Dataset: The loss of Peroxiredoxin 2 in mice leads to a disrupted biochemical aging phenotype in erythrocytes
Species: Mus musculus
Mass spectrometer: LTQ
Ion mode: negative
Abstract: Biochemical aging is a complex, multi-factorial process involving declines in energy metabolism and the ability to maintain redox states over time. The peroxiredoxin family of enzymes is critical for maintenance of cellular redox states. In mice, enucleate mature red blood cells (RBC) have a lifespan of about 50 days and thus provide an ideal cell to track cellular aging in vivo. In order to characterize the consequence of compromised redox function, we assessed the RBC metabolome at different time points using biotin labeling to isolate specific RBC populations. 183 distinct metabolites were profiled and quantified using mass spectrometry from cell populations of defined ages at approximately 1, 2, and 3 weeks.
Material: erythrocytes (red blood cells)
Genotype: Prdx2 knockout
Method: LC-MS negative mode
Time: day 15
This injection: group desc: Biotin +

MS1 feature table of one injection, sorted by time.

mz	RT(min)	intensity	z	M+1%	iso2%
491.7	4.75	1.2e3	-	-	-
386.2	4.75	1.1e3	-	-	-
475.4	4.75	9.7e2	-	-	-
423.4	4.75	9.3e2	-	-	-
456.5	4.76	1.5e3	-	-	-
454.3	4.76	1.4e3	-	-	-
344.6	4.76	1.2e3	-	-	-
206.3	4.76	1.2e3	-	-	-
448.5	4.76	1.1e3	-	-	-
576.0	4.76	1.1e3	-	-	-
612.3	4.76	1.1e3	-	-	-
432.3	4.76	1.0e3	-	-	-
596.9	4.76	9.6e2	-	-	-
488.8	4.76	9.4e2	-	-	-
338.8	4.76	9.4e2	-	-	-
592.0	4.77	2.7e3	1	45	-
484.6	4.77	1.8e3	-	-	-
469.7	4.77	1.2e3	-	-	-
328.9	4.77	1.2e3	-	-	-
266.4	4.77	4.3e3	-	-	-
374.4	4.77	1.6e3	-	-	-
455.6	4.77	1.5e3	-	-	-
518.6	4.77	1.3e3	-	-	-
512.6	4.77	1.2e3	-	-	-
352.4	4.77	1.2e3	-	-	-
716.2	4.77	1.1e3	-	-	-
516.1	4.77	1.0e3	-	-	-
354.4	4.77	9.9e2	-	-	-
490.3	4.77	9.8e2	-	-	-
418.7	4.78	2.2e3	1	32	-
252.1	4.78	1.7e3	-	-	-
310.2	4.78	1.5e3	-	-	-
352.9	4.78	1.3e3	-	-	-
507.0	4.78	1.3e3	-	-	-
500.3	4.78	1.3e3	-	-	-
421.7	4.78	1.2e3	-	-	-
600.9	4.78	1.0e3	-	-	-
629.9	4.78	9.8e2	-	-	-
438.2	4.79	2.5e3	-	-	-
365.5	4.79	1.7e3	-	-	-
252.5	4.79	1.6e3	-	-	-
436.0	4.79	1.4e3	-	-	-
345.5	4.79	1.3e3	-	-	-
471.6	4.79	1.1e3	-	-	-
387.9	4.79	9.9e2	-	-	-
242.5	4.80	5.2e3	-	-	-
424.1	4.80	4.2e3	-	-	-
384.5	4.80	1.9e3	-	-	-
522.7	4.80	1.5e3	-	-	-
454.6	4.80	1.3e3	-	-	-
540.4	4.80	1.0e3	-	-	-
348.0	4.80	1.0e3	-	-	-
413.9	4.80	9.3e2	-	-	-
418.4	4.81	3.6e3	-	-	-
524.5	4.81	2.5e3	-	-	-
429.5	4.81	2.0e3	-	-	-
720.1	4.81	1.4e3	-	-	-
399.5	4.81	1.2e3	-	-	-
431.8	4.81	1.1e3	-	-	-
385.5	4.81	1.0e3	-	-	-
442.8	4.81	2.1e3	-	-	-
500.6	4.81	1.8e3	-	-	-
373.2	4.81	1.7e3	-	-	-
408.9	4.81	1.6e3	-	-	-
324.6	4.81	1.5e3	-	-	-
393.9	4.81	1.4e3	-	-	-
518.1	4.81	1.0e3	-	-	-
312.5	4.82	7.4e3	-	-	-
440.5	4.82	4.7e3	-	-	-
286.7	4.82	2.7e3	-	-	-
310.6	4.82	2.7e3	-	-	-
501.6	4.82	2.5e3	-	-	-
396.3	4.82	1.9e3	-	-	-
436.9	4.82	1.8e3	-	-	-
456.7	4.82	1.3e3	-	-	-
394.9	4.82	1.3e3	-	-	-
385.1	4.82	1.1e3	-	-	-
858.9	4.82	1.1e3	-	-	-
412.9	4.82	9.9e2	-	-	-
559.3	4.82	9.4e2	-	-	-
382.0	4.83	6.3e3	-	-	-
380.0	4.83	5.3e3	1	33	-
441.6	4.83	4.2e3	-	-	-
443.6	4.83	2.5e3	-	-	-
192.1	4.83	2.0e3	-	-	-
372.6	4.83	1.7e3	-	-	-
415.3	4.83	1.6e3	-	-	-
437.8	4.83	1.6e3	-	-	-
396.6	4.83	1.5e3	-	-	-
444.7	4.83	1.3e3	-	-	-
598.0	4.83	1.1e3	-	-	-
269.3	4.84	7.1e3	-	-	-
298.4	4.84	2.9e3	-	-	-
462.4	4.84	1.9e3	-	-	-
398.8	4.84	1.9e3	-	-	-
521.2	4.84	1.4e3	-	-	-
407.9	4.84	1.4e3	-	-	-
480.5	4.84	1.0e3	-	-	-
375.7	4.84	9.1e2	-	-	-
466.9	4.84	9.1e2	-	-	-
